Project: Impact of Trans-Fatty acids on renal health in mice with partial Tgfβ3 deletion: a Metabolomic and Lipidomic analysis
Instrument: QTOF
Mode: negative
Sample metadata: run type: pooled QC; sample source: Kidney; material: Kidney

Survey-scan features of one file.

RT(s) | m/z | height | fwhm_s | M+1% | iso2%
1253 | 135.911 | 1.7e3 | 51 | - | -
1253 | 129.937 | 1.2e3 | 56 | - | -
1253 | 784.704 | 9.0e2 | 13 | - | -
1254 | 165.938 | 1.1e3 | 83 | - | -
1254 | 196.920 | 1.0e3 | 75 | - | -
1255 | 1199.189 | 1.6e3 | 162 | - | -
1255 | 722.667 | 1.2e3 | 18 | - | -
1256 | 144.943 | 1.1e3 | 31 | - | -
1256 | 94.919 | 1.0e3 | 20 | - | -
1257 | 95.953 | 9.6e2 | 16 | - | -
1259 | 160.976 | 1.6e3 | 7 | - | -
1259 | 588.897 | 9.8e2 | 177 | - | -
1260 | 1176.160 | 1.3e3 | 140 | - | -
1260 | 1262.185 | 9.6e2 | 96 | - | -
1261 | 328.956 | 2.6e3 | 200 | - | -
1261 | 362.942 | 1.4e3 | 215 | - | -
1261 | 1250.180 | 1.1e3 | 110 | - | -
1263 | 301.932 | 9.5e2 | 39 | - | -
1264 | 147.964 | 1.6e3 | 171 | - | -
1264 | 122.932 | 9.4e2 | 63 | - | -
1265 | 330.897 | 9.1e2 | 23 | - | -
1265 | 650.866 | 9.0e2 | 93 | - | -
1267 | 160.989 | 2.6e3 | 52 | - | -
1269 | 440.888 | 1.1e3 | 119 | - | -
1269 | 295.989 | 9.0e2 | 23 | - | -
1270 | 1263.183 | 9.7e2 | 100 | - | -
1270 | 139.005 | 9.6e2 | 10 | - | -
1271 | 1012.929 | 9.9e2 | 11 | - | -
1272 | 137.900 | 9.2e2 | 17 | - | -
1273 | 236.976 | 1.0e3 | 51 | - | -
1275 | 180.915 | 1.3e3 | 33 | - | -
1275 | 178.953 | 9.1e2 | 19 | - | -
1276 | 130.888 | 1.1e3 | 16 | - | -
1278 | 70.999 | 1.5e3 | 43 | - | -
1278 | 231.932 | 1.1e3 | 96 | - | -
1279 | 116.986 | 1.1e3 | 55 | - | -
1280 | 98.939 | 2.0e3 | 190 | - | -
1281 | 374.955 | 1.5e3 | 157 | - | -
1281 | 121.029 | 1.1e3 | 97 | - | -
1282 | 372.901 | 9.4e2 | 95 | - | -
